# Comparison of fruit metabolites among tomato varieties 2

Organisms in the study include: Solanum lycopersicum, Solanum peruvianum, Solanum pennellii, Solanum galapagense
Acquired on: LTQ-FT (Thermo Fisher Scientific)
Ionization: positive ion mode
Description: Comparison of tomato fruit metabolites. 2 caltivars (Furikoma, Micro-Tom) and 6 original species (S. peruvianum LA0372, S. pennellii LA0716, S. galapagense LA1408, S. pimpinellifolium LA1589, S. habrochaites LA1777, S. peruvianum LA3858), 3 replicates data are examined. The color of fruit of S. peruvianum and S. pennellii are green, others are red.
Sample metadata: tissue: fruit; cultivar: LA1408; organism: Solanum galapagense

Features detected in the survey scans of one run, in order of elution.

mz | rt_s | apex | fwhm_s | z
363.092 | 939 | 6.8e4 | 9 | -
378.039 | 939 | 2.5e4 | 15 | -
381.035 | 939 | 1.6e4 | 139 | -
810.934 | 939 | 7.7e3 | 45 | -
363.092 | 941 | 8.0e4 | 7 | -
359.097 | 941 | 2.3e4 | 7 | -
323.160 | 943 | 5.7e4 | 5 | -
142.097 | 943 | 4.2e4 | 27 | -
1103.700 | 943 | 1.4e4 | 34 | -
1119.722 | 943 | 1.4e4 | 27 | -
609.270 | 945 | 6.4e4 | 67 | -
346.132 | 945 | 2.1e4 | 13 | -
458.187 | 945 | 2.0e4 | 9 | -
475.213 | 945 | 1.7e4 | 7 | -
812.416 | 945 | 9.8e3 | 11 | -
660.158 | 946 | 2.1e4 | 7 | -
143.118 | 946 | 1.3e4 | 18 | -
323.160 | 948 | 6.0e4 | 15 | -
295.267 | 948 | 7.1e3 | 26 | -
413.141 | 950 | 7.5e4 | 5 | -
142.097 | 952 | 4.2e4 | 9 | -
469.353 | 952 | 2.4e4 | 71 | -
314.280 | 953 | 5.1e4 | 5 | -
499.202 | 953 | 2.7e4 | 7 | -
811.384 | 953 | 5.7e3 | 22 | -
377.042 | 955 | 3.9e4 | 14 | -
235.175 | 955 | 5.0e3 | 8 | -
556.148 | 957 | 9.3e4 | 7 | -
379.040 | 957 | 3.7e4 | 8 | -
556.139 | 957 | 1.9e4 | 5 | -
198.185 | 957 | 1.3e4 | 12 | -
493.155 | 958 | 8.8e4 | 8 | -
277.093 | 958 | 1.7e4 | 11 | -
345.118 | 960 | 5.9e4 | 9 | -
457.155 | 960 | 4.4e4 | 7 | -
224.186 | 960 | 1.2e4 | 43 | -
235.142 | 960 | 1.0e4 | 11 | -
295.165 | 962 | 2.3e4 | 8 | -
1118.722 | 962 | 2.0e4 | 27 | -
575.245 | 964 | 2.7e4 | 8 | -
592.281 | 964 | 2.3e4 | 8 | -
198.185 | 964 | 1.3e4 | 10 | -
274.201 | 964 | 1.2e4 | 10 | -
1139.651 | 964 | 9.2e3 | 32 | -
540.603 | 964 | 7.9e3 | 71 | -
405.175 | 966 | 4.3e4 | 8 | -
1123.677 | 966 | 1.4e4 | 17 | 1
424.218 | 968 | 2.8e4 | 8 | -
195.088 | 968 | 1.2e4 | 19 | -
249.206 | 970 | 3.4e4 | 43 | -
468.171 | 972 | 5.7e4 | 8 | -
540.612 | 972 | 3.6e4 | 120 | 3
517.148 | 972 | 1.6e4 | 12 | -
1140.655 | 972 | 7.8e3 | 16 | -
405.175 | 974 | 4.9e4 | 6 | -
822.302 | 974 | 3.4e4 | 6 | -
207.159 | 976 | 1.0e4 | 20 | -
198.185 | 980 | 1.4e4 | 31 | -
325.092 | 980 | 1.3e4 | 30 | -
143.118 | 982 | 1.2e4 | 28 | -
239.212 | 982 | 1.0e4 | 29 | -
379.038 | 984 | 4.5e4 | 7 | -
391.284 | 984 | 1.1e4 | 23 | -
611.282 | 986 | 6.0e4 | 7 | -
249.206 | 986 | 2.8e4 | 18 | -
294.264 | 986 | 2.5e4 | 55 | -
407.192 | 988 | 6.7e4 | 9 | -
407.187 | 988 | 1.2e4 | 7 | -
427.197 | 990 | 4.9e4 | 7 | -
265.144 | 990 | 4.9e4 | 5 | -
445.202 | 990 | 4.6e4 | 7 | -
631.272 | 990 | 4.4e4 | 9 | -
462.234 | 990 | 2.1e4 | 7 | -
610.212 | 990 | 1.3e4 | 42 | -
380.032 | 991 | 9.5e4 | 14 | -
325.113 | 991 | 4.1e4 | 8 | -
612.208 | 991 | 8.6e3 | 19 | -
444.208 | 993 | 6.3e4 | 10 | -
610.294 | 993 | 7.6e3 | 51 | -
142.097 | 995 | 4.7e4 | 43 | -
257.186 | 995 | 2.2e4 | 8 | -
104.166 | 995 | 1.3e4 | 12 | -
810.935 | 995 | 9.4e3 | 38 | -
265.150 | 996 | 9.2e4 | 8 | 1
450.195 | 996 | 5.6e4 | 5 | -
810.900 | 996 | 1.8e4 | 14 | -
384.132 | 996 | 1.6e4 | 11 | -
276.217 | 998 | 2.7e4 | 10 | -
865.333 | 1000 | 5.0e4 | 7 | -
469.354 | 1001 | 2.2e4 | 10 | -
195.088 | 1001 | 1.2e4 | 26 | -
331.102 | 1005 | 7.9e4 | 7 | -
231.134 | 1005 | 5.9e4 | 8 | -
609.239 | 1005 | 2.1e4 | 7 | -
380.036 | 1005 | 9.0e3 | 17 | -
411.113 | 1006 | 8.9e4 | 7 | -
573.165 | 1006 | 3.8e4 | 7 | -
190.107 | 1008 | 5.3e4 | 9 | -
307.165 | 1008 | 5.1e4 | 8 | -
142.097 | 1010 | 6.6e4 | 20 | -
